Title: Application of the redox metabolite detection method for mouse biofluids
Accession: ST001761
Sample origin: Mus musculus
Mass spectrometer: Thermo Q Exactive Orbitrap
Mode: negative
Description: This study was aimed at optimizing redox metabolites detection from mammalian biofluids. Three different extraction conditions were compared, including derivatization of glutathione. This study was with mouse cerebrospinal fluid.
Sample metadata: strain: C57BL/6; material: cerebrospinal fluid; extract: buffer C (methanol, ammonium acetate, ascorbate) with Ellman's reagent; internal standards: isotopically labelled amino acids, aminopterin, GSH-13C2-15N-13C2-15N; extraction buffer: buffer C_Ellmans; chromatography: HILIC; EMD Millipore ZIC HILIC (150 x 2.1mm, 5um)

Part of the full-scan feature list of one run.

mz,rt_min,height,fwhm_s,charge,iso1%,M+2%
79.957,6.41,7.5e4,9,-,-,-
137.941,6.41,6.9e4,60,-,-,-
152.035,6.41,6.8e4,42,-,-,-
325.005,6.41,3.9e4,9,-,-,-
570.965,6.41,3.8e4,4,-,-,-
272.972,6.43,1.6e5,7,-,-,-
106.981,6.43,1.7e5,11,-,-,-
455.968,6.43,1.3e5,14,-,-,-
125.991,6.43,1.2e5,12,-,-,-
213.986,6.43,9.9e4,11,-,-,-
595.955,6.43,8.5e4,15,-,-,-
137.036,6.43,6.1e4,89,-,-,-
320.990,6.43,6.0e4,8,-,-,-
254.221,6.43,5.9e4,33,-,-,-
102.028,6.43,5.0e4,21,-,-,-
172.025,6.46,6.9e5,12,-,-,-
119.035,6.46,5.3e5,30,-,-,-
146.046,6.46,2.0e5,17,-,-,-
296.476,6.46,1.9e5,15,2,23,-
319.014,6.46,7.8e4,9,-,-,-
427.973,6.46,6.5e4,14,-,-,-
146.973,6.46,4.9e4,6,-,-,-
246.989,6.46,4.1e4,8,-,-,-
288.918,6.48,8.4e4,21,-,-,-
249.149,6.48,6.4e4,99,-,-,-
197.996,6.48,5.3e4,6,-,-,-
153.992,6.48,5.2e4,14,-,-,-
227.072,6.48,5.0e4,14,-,-,-
456.971,6.48,4.4e4,11,-,-,-
350.976,6.51,5.4e5,5,1,19,-
586.993,6.51,5.3e5,5,1,24,9
260.993,6.51,5.0e5,5,1,9,7
178.992,6.51,4.6e5,6,-,-,-
362.993,6.51,4.5e5,5,1,11,-
275.013,6.51,3.8e5,5,1,14,-
275.980,6.51,2.9e5,14,-,-,-
273.976,6.51,2.2e5,5,1,19,-
416.947,6.51,2.2e5,5,1,20,-
148.994,6.51,2.0e5,6,-,-,-
303.975,6.51,2.0e5,5,-,-,-
276.988,6.51,1.9e5,5,-,-,-
321.985,6.51,1.8e5,6,-,-,-
184.961,6.51,1.6e5,6,-,-,-
228.013,6.51,1.6e5,15,-,-,-
330.047,6.51,1.5e5,5,-,-,-
365.976,6.51,1.3e5,4,-,-,-
196.979,6.51,1.2e5,8,-,-,-
189.041,6.51,1.2e5,14,-,-,-
277.996,6.51,1.1e5,6,-,-,-
261.980,6.51,1.1e5,5,-,-,-
153.992,6.51,1.0e5,5,-,-,-
398.956,6.51,1.0e5,6,-,-,-
531.943,6.51,9.5e4,4,-,-,-
415.009,6.51,9.3e4,3,-,-,-
272.002,6.51,8.7e4,4,-,-,-
410.959,6.51,8.6e4,5,-,-,-
292.965,6.51,8.3e4,3,-,-,-
381.981,6.51,8.1e4,3,-,-,-
222.982,6.51,7.6e4,3,-,-,-
277.944,6.51,7.3e4,4,-,-,-
213.186,6.51,7.2e4,47,-,-,-
232.974,6.51,6.8e4,6,-,-,-
542.946,6.51,6.7e4,6,-,-,-
422.996,6.51,6.4e4,3,-,-,-
289.037,6.51,5.6e4,5,-,-,-
245.015,6.51,5.2e4,5,-,-,-
210.034,6.51,4.8e4,21,-,-,-
277.975,6.51,4.7e4,5,-,-,-
661.122,6.51,4.6e4,6,-,-,-
294.180,6.51,4.3e4,6,-,-,-
227.005,6.51,4.0e4,3,-,-,-
173.029,6.51,4.0e4,6,-,-,-
379.007,6.51,3.8e4,3,-,-,-
256.046,6.51,3.7e4,8,-,-,-
241.020,6.51,3.6e4,3,-,-,-
360.996,6.53,4.1e4,14,-,-,-
518.963,6.53,2.2e5,15,1,29,-
353.037,6.53,1.3e5,9,-,-,-
387.018,6.53,1.2e5,32,1,28,-
361.022,6.53,7.3e4,12,-,-,-
242.221,6.53,4.6e4,12,-,-,-
145.123,6.53,4.2e4,20,-,-,-
286.057,6.53,3.9e4,12,-,-,-
249.062,6.53,3.9e4,10,-,-,-
423.039,6.55,5.1e4,24,-,-,-
161.009,6.56,4.7e5,14,-,-,-
281.028,6.56,5.4e4,21,-,-,-
100.012,6.56,3.9e4,15,-,-,-
405.029,6.58,1.7e5,18,-,-,-
213.002,6.58,7.9e4,41,-,-,-
242.078,6.58,5.8e4,17,-,-,-
145.051,6.61,5.8e4,53,-,-,-
156.030,6.61,4.1e4,33,-,-,-
93.019,6.61,3.7e4,11,-,-,-
170.028,6.61,3.6e4,8,-,-,-
100.004,6.61,3.5e4,12,-,-,-
422.997,6.63,4.3e4,3,-,-,-
661.121,6.63,3.7e4,3,-,-,-
625.952,6.63,3.6e4,5,-,-,-
229.987,6.63,6.8e5,3,1,9,7
426.937,6.63,6.7e5,3,1,17,14
520.963,6.63,5.0e5,3,1,24,-
115.076,6.63,3.9e5,24,1,8,-
586.993,6.63,3.2e5,3,1,25,12
260.993,6.63,3.0e5,3,1,19,-
350.976,6.63,2.8e5,3,1,14,-
276.988,6.63,2.0e5,3,-,-,-
93.035,6.63,1.7e5,24,-,-,-
303.975,6.63,1.4e5,3,-,-,-
321.985,6.63,1.2e5,3,-,-,-
273.976,6.63,1.2e5,3,-,-,-
277.996,6.63,7.4e4,2,-,-,-
398.957,6.63,6.9e4,5,-,-,-
365.976,6.63,6.6e4,3,-,-,-
261.981,6.63,6.5e4,3,-,-,-
289.037,6.63,4.5e4,3,-,-,-
153.031,6.63,3.8e4,18,-,-,-
167.994,6.63,3.6e4,8,-,-,-
343.028,6.66,8.4e4,15,-,-,-
197.977,6.66,4.7e4,12,-,-,-
102.056,6.66,3.6e4,26,-,-,-
100.040,6.68,3.7e4,12,-,-,-
75.009,6.73,7.8e5,11,-,-,-
322.003,6.73,4.6e5,18,1,17,5
197.996,6.73,5.1e4,8,-,-,-
320.991,6.73,4.8e4,14,-,-,-
235.121,6.73,4.4e4,12,-,-,-
567.981,6.73,3.8e4,17,-,-,-
496.019,6.73,3.7e4,11,-,-,-
515.033,6.73,3.5e4,8,-,-,-
520.963,6.76,7.9e5,3,-,-,-
362.993,6.76,7.6e5,3,1,15,-
260.993,6.76,7.5e5,3,1,13,-
350.976,6.76,7.1e5,3,1,16,-
275.013,6.76,6.5e5,3,-,-,-
175.025,6.76,6.4e5,6,-,-,-
409.043,6.76,5.6e5,3,1,12,-
586.993,6.76,5.6e5,3,1,19,8
275.979,6.76,5.3e5,3,-,-,-
145.014,6.76,5.1e5,39,-,-,-
122.991,6.76,4.9e5,38,-,-,-
276.988,6.76,4.5e5,3,1,29,-
273.976,6.76,4.3e5,3,-,-,-
321.985,6.76,3.9e5,3,-,-,-
303.975,6.76,3.8e5,3,-,-,-
228.013,6.76,2.8e5,3,-,-,-
365.975,6.76,2.6e5,3,-,-,-
416.947,6.76,2.5e5,3,1,13,-
148.994,6.76,2.4e5,6,-,-,-
274.000,6.76,2.1e5,3,-,-,-
261.980,6.76,1.9e5,5,-,-,-
107.991,6.76,1.8e5,6,-,-,-
381.970,6.76,1.8e5,3,-,-,-
410.960,6.76,1.8e5,5,-,-,-
184.961,6.76,1.8e5,6,-,-,-
200.018,6.76,1.6e5,6,-,-,-
408.060,6.76,1.6e5,3,-,-,-
531.943,6.76,1.6e5,3,-,-,-
124.994,6.76,1.4e5,6,-,-,-
232.973,6.76,1.3e5,5,-,-,-
408.047,6.76,1.3e5,3,-,-,-
398.956,6.76,1.3e5,3,-,-,-
302.052,6.76,1.2e5,3,-,-,-
381.982,6.76,1.1e5,3,-,-,-
379.007,6.76,9.9e4,5,-,-,-
422.996,6.76,9.8e4,2,-,-,-
168.984,6.76,6.7e4,6,-,-,-
146.025,6.76,6.6e4,119,-,-,-
151.994,6.76,6.1e4,110,-,-,-
321.001,6.76,5.7e4,5,-,-,-
625.951,6.76,5.5e4,5,-,-,-
266.151,6.76,5.2e4,6,-,-,-
171.066,6.76,5.1e4,24,-,-,-
277.943,6.76,5.0e4,3,-,-,-
217.986,6.76,5.0e4,6,-,-,-
406.044,6.76,4.9e4,5,-,-,-
661.122,6.76,4.7e4,5,-,-,-
407.063,6.76,4.6e4,4,-,-,-
138.002,6.76,4.5e4,6,-,-,-
426.070,6.76,4.4e4,3,-,-,-
114.936,6.76,4.3e4,18,-,-,-
222.982,6.76,4.3e4,6,-,-,-
220.147,6.76,4.2e4,12,-,-,-
343.968,6.76,4.1e4,4,-,-,-
185.082,6.76,3.8e4,11,-,-,-
115.004,6.78,5.2e5,8,-,-,-
275.997,6.78,5.1e5,20,-,-,-
228.997,6.78,4.1e5,19,-,-,-
278.013,6.78,2.8e5,18,1,16,-
95.980,6.78,2.0e5,113,-,-,-
93.035,6.78,1.9e5,134,-,-,-
231.012,6.78,1.6e5,18,1,15,-
514.030,6.78,1.1e5,14,-,-,-
245.039,6.78,6.6e4,18,-,-,-
512.014,6.78,6.2e4,20,-,-,-
198.986,6.78,5.7e4,53,-,-,-
103.999,6.78,4.4e4,53,-,-,-
169.123,6.78,3.7e4,11,-,-,-
243.062,6.81,2.4e5,20,-,-,-
290.032,6.83,5.7e4,17,-,-,-
182.964,6.83,4.0e4,44,-,-,-
178.095,6.83,3.6e4,6,-,-,-
260.993,6.86,6.0e5,2,1,14,8
362.993,6.86,5.8e5,2,1,17,-
275.013,6.86,5.8e5,2,1,13,-
520.963,6.86,4.8e5,2,-,-,-
276.988,6.86,4.5e5,2,-,-,-
350.976,6.86,4.5e5,2,-,-,-
586.993,6.86,4.3e5,4,1,25,14
275.979,6.86,3.5e5,2,-,-,-
303.975,6.86,3.4e5,2,-,-,-
273.976,6.86,3.2e5,2,-,-,-
321.985,6.86,3.0e5,2,-,-,-
330.047,6.86,2.8e5,2,-,-,-
416.947,6.86,2.6e5,4,1,7,-
228.013,6.86,2.5e5,5,-,-,-
261.980,6.86,2.0e5,2,-,-,-
274.000,6.86,1.8e5,3,-,-,-
365.975,6.86,1.8e5,2,-,-,-
277.996,6.86,1.7e5,2,-,-,-
408.059,6.86,1.6e5,4,-,-,-
148.994,6.86,1.6e5,6,-,-,-
381.971,6.86,1.3e5,4,-,-,-
332.062,6.86,1.3e5,3,-,-,-
531.943,6.86,1.2e5,2,-,-,-
398.956,6.86,1.2e5,2,-,-,-
304.067,6.86,1.2e5,15,-,-,-
381.981,6.86,1.1e5,3,-,-,-
227.004,6.86,1.0e5,2,-,-,-
154.985,6.86,9.3e4,11,-,-,-
193.008,6.86,9.2e4,6,-,-,-
408.047,6.86,8.8e4,3,-,-,-
302.052,6.86,8.5e4,3,-,-,-
292.964,6.86,8.3e4,3,-,-,-
118.041,6.86,7.6e4,102,-,-,-
289.037,6.86,6.7e4,6,-,-,-
379.007,6.86,6.7e4,3,-,-,-
185.969,6.86,6.5e4,5,-,-,-
422.996,6.86,5.7e4,3,-,-,-
426.070,6.86,5.2e4,3,-,-,-
407.063,6.86,4.9e4,3,-,-,-
194.082,6.86,4.5e4,8,-,-,-
149.097,6.86,4.4e4,38,-,-,-
355.001,6.86,3.9e4,14,-,-,-
406.043,6.86,3.7e4,3,-,-,-
410.960,6.88,8.5e4,3,-,-,-
625.951,6.88,4.7e4,6,1,36,-
584.978,6.88,4.6e4,5,-,-,-
661.122,6.88,3.9e4,5,-,-,-
289.029,6.88,5.6e5,15,-,-,-
286.919,6.88,1.7e5,69,-,-,-
166.054,6.88,1.7e5,96,-,-,-
151.026,6.88,7.4e4,18,-,-,-
130.999,6.88,5.4e4,33,-,-,-
197.977,6.88,5.2e4,8,-,-,-
239.140,6.88,3.6e4,6,-,-,-
525.045,6.90,6.2e4,21,-,-,-
115.004,6.91,6.7e5,9,-,-,-
99.009,6.91,4.9e5,14,-,-,-
319.987,6.91,2.5e5,24,-,-,-
215.067,6.91,2.2e5,15,-,-,-
88.004,6.91,1.5e5,99,-,-,-
98.025,6.91,7.6e4,116,-,-,-
112.012,6.91,5.8e4,42,-,-,-
250.145,6.91,4.9e4,32,-,-,-
166.044,6.91,4.6e4,26,-,-,-
507.035,6.91,4.4e4,14,-,-,-
115.076,6.93,3.6e5,15,-,-,-
431.095,6.93,1.4e5,27,-,-,-
200.020,6.93,4.1e4,6,-,-,-
179.056,6.93,4.0e4,42,-,-,-
396.970,6.96,2.5e5,3,-,-,-
239.060,6.96,9.3e4,92,-,-,-
100.040,6.96,6.2e4,12,-,-,-
135.045,6.96,5.1e4,98,-,-,-
294.180,6.96,4.5e4,3,-,-,-
298.047,6.96,4.3e4,14,-,-,-
262.153,6.96,4.2e4,5,-,-,-
123.009,6.96,4.1e4,23,-,-,-
166.040,6.96,4.0e4,42,-,-,-
291.025,6.96,3.9e4,9,-,-,-
93.019,6.96,3.8e4,5,-,-,-
127.076,6.96,3.8e4,18,-,-,-
192.973,6.98,3.9e4,18,-,-,-
152.996,7.01,1.3e5,15,-,-,-
458.902,7.01,1.2e5,42,-,-,-
187.098,7.01,9.1e4,20,-,-,-
236.005,7.01,6.0e4,12,-,-,-
200.174,7.01,5.6e4,92,-,-,-
197.996,7.01,5.1e4,6,-,-,-
348.979,7.01,3.9e4,7,-,-,-
426.937,7.03,6.7e5,3,1,15,15
260.993,7.03,5.4e5,3,-,-,-
229.986,7.03,4.9e5,3,-,-,-
364.991,7.03,3.7e5,3,-,-,-
350.976,7.03,3.4e5,3,1,7,-
321.985,7.03,2.8e5,3,-,-,-
276.987,7.03,2.5e5,3,-,-,-
303.974,7.03,2.1e5,5,-,-,-
275.979,7.03,2.0e5,3,-,-,-
273.976,7.03,1.9e5,5,1,19,-
409.043,7.03,1.6e5,4,1,17,-
362.993,7.03,1.5e5,3,-,-,-
261.980,7.03,1.4e5,5,-,-,-
275.013,7.03,1.2e5,3,-,-,-
277.995,7.03,9.4e4,3,-,-,-
398.956,7.03,6.9e4,5,-,-,-
661.122,7.03,4.1e4,5,-,-,-
625.951,7.03,3.7e4,6,-,-,-
87.009,7.03,6.0e5,33,-,-,-
235.170,7.03,7.6e4,104,-,-,-
460.901,7.03,7.5e4,15,-,-,-
317.975,7.03,5.7e4,11,-,-,-
549.987,7.03,5.7e4,18,1,21,-
260.993,7.11,6.3e5,2,1,19,11
350.976,7.11,4.7e5,2,1,7,-
362.993,7.11,4.3e5,2,-,-,-
276.988,7.11,4.2e5,3,-,-,-
275.013,7.11,4.1e5,3,1,12,-
520.963,7.11,3.7e5,2,-,-,-
586.993,7.11,3.6e5,3,1,23,-
275.979,7.11,3.5e5,2,-,-,-
321.985,7.11,3.2e5,3,-,-,-
332.063,7.11,3.0e5,2,-,-,-
155.993,7.11,3.0e5,11,-,-,-
122.086,7.11,3.0e5,17,-,-,-
303.975,7.11,2.7e5,2,-,-,-
273.976,7.11,2.5e5,2,1,10,-
416.947,7.11,2.2e5,3,-,-,-
116.072,7.11,1.8e5,18,-,-,-
365.976,7.11,1.8e5,3,-,-,-
106.996,7.11,1.8e5,98,-,-,-
409.043,7.11,1.8e5,3,-,-,-
410.960,7.11,1.6e5,3,-,-,-
228.013,7.11,1.5e5,3,-,-,-
277.996,7.11,1.5e5,3,-,-,-
408.059,7.11,1.4e5,3,1,25,-
261.980,7.11,1.4e5,3,-,-,-
531.944,7.11,1.3e5,3,-,-,-
398.957,7.11,1.2e5,3,-,-,-
381.970,7.11,1.2e5,3,-,-,-
151.981,7.11,1.1e5,6,-,-,-
390.049,7.11,1.1e5,4,-,-,-
153.992,7.11,9.2e4,9,-,-,-
302.052,7.11,9.0e4,3,-,-,-
390.037,7.11,8.9e4,3,-,-,-
292.964,7.11,8.7e4,4,-,-,-
274.000,7.11,7.0e4,3,-,-,-
381.982,7.11,6.6e4,3,-,-,-
193.008,7.11,6.3e4,20,-,-,-
379.007,7.11,5.8e4,4,-,-,-
274.057,7.11,5.5e4,3,-,-,-
171.066,7.11,5.4e4,35,-,-,-
408.047,7.11,5.1e4,3,-,-,-
227.005,7.11,4.6e4,3,-,-,-
224.083,7.11,4.5e4,21,-,-,-
142.015,7.11,4.4e4,38,-,-,-
366.987,7.11,4.2e4,3,-,-,-
212.018,7.11,3.9e4,45,-,-,-
208.046,7.11,3.7e4,11,-,-,-
115.076,7.13,3.8e5,11,-,-,-
116.960,7.13,4.2e4,57,-,-,-
244.046,7.13,4.1e4,15,-,-,-
152.981,7.16,1.2e5,83,-,-,-
364.991,7.18,4.5e5,3,-,-,-
350.976,7.18,3.1e5,3,1,16,14
260.993,7.18,3.1e5,3,-,-,-
275.013,7.18,2.2e5,3,-,-,-
275.979,7.18,2.1e5,3,-,-,-
362.994,7.18,2.0e5,3,-,-,-
276.988,7.18,1.9e5,3,-,-,-
273.976,7.18,1.8e5,3,-,-,-
321.985,7.18,1.8e5,3,1,27,-
303.974,7.18,1.6e5,3,-,-,-
96.977,7.18,1.4e5,98,-,-,-
520.963,7.18,1.3e5,3,-,-,-
184.961,7.18,1.3e5,6,-,-,-
172.958,7.18,1.1e5,83,-,-,-
228.012,7.18,9.9e4,3,-,-,-
277.995,7.18,9.2e4,3,-,-,-
153.992,7.18,8.5e4,9,-,-,-
231.990,7.18,8.1e4,3,-,-,-
261.980,7.18,7.3e4,3,-,-,-
274.000,7.18,5.8e4,4,-,-,-
200.019,7.18,5.7e4,5,-,-,-
584.977,7.18,5.1e4,5,-,-,-
184.979,7.18,4.8e4,11,-,-,-
239.140,7.18,4.6e4,3,-,-,-
625.951,7.18,4.6e4,7,-,-,-
141.092,7.18,4.5e4,87,-,-,-
417.950,7.18,4.4e4,5,-,-,-
137.967,7.18,4.4e4,51,-,-,-
608.975,7.18,4.2e4,6,-,-,-
219.969,7.18,4.0e4,54,-,-,-
133.066,7.18,3.6e4,8,-,-,-
174.041,7.18,3.5e4,8,-,-,-
178.095,7.18,3.5e4,20,-,-,-
197.977,7.21,5.3e4,20,-,-,-
415.009,7.21,4.4e4,39,1,27,-
200.986,7.21,4.3e4,27,-,-,-
